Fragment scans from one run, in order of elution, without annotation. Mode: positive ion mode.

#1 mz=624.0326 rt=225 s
dominant (above 60% of base peak): 622.029 | minor (5-25%): 477.988,540.005 | trace (below 5%): 393.969,455.985,475.993,558.015

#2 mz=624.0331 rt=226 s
dominant (above 60% of base peak): 622.028 | minor (5-25%): 477.987,540.005,558.018 | trace (below 5%): 393.967,475.992

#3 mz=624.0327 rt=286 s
dominant (above 60% of base peak): 622.029 | minor (5-25%): 477.988,540.005 | trace (below 5%): 393.969,413.973,415.969,455.985,475.991,558.014

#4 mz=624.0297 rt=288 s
dominant (above 60% of base peak): 622.028 | minor (5-25%): 477.986,540.005 | trace (below 5%): 558.015

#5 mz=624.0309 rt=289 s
dominant (above 60% of base peak): 622.029 | minor (5-25%): 393.970,477.987,540.005,558.015 | trace (below 5%): 413.975,455.987,475.991

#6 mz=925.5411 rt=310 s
dominant (above 60% of base peak): 437.190 | major (25-60%): 922.008 | minor (5-25%): 438.195,439.198,677.972,923.021,924.016 | trace (below 5%): 789.993

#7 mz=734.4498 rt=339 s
dominant (above 60% of base peak): 734.440 | minor (5-25%): 127.032,133.083,134.086,144.077,155.067,171.061,177.109,184.107,188.098,199.094,243.118,265.161,287.143,375.197,435.218,463.255,481.261,523.265,551.301,567.304,569.312,613.338,657.365,701.385,731.425 | trace (below 5%): 271.145,702.391

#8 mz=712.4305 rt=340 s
dominant (above 60% of base peak): 712.429 | minor (5-25%): 124.077,133.084,144.076,155.066,156.074,166.087,173.093,177.110,183.096,217.156,243.118,246.102,271.151,287.145,347.166,375.194,419.223,479.254,525.284,569.315,613.334,657.364,701.391 | trace (below 5%): 221.138,437.226,481.264,507.282

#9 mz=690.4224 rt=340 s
dominant (above 60% of base peak): 690.413 | minor (5-25%): 133.083,144.075,166.087,177.111,199.093,217.155,243.115,246.102,271.151,287.148,419.224,481.258,525.291,613.335,657.363 | trace (below 5%): 111.039,124.079,147.080,155.066,169.083,171.062,214.115,215.081,375.205,435.217,565.344,569.314

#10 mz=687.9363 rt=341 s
dominant (above 60% of base peak): 133.083,144.076,177.110,569.312,613.335,657.369 | major (25-60%): 147.078,155.065,166.088,171.060,188.102,199.093,200.099,210.116,214.111,216.095,217.157,221.137,243.118,271.149,287.143,375.198,437.229,481.259,507.276,525.282,571.310,658.368

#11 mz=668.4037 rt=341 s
dominant (above 60% of base peak): 668.400 | minor (5-25%): 133.084,155.068,166.085,171.059,177.111,199.093,217.156,243.117,287.145,331.166,375.202,481.264 | trace (below 5%): 144.075,155.096,178.112,215.085,271.147,303.137,315.175,391.190,437.233,479.249,525.283,569.313,570.312,613.337,657.362

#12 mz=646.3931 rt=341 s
dominant (above 60% of base peak): 646.389 | minor (5-25%): 133.084,144.075,155.065,199.090,214.116,525.280,569.307 | trace (below 5%): 102.066,124.076,127.036,147.081,156.072,171.059,188.100,215.086,217.157,243.118,271.147,287.145,331.176,375.200,435.219,437.232,479.248,481.260,526.292,613.339

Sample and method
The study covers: Blanks, Standards, Soil
Study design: Soil samples, solvent and system blanks, and retention time standard mixes supporting a 3D LC-MS imaging study of tomato and pepper plants. The runs are support data with no treatment comparison.
Material: soil
Study: 3D Nightshades Soils, Blanks, Standards
Tags: Plants, Soil, Untargeted Metabolomics, Metabolomics
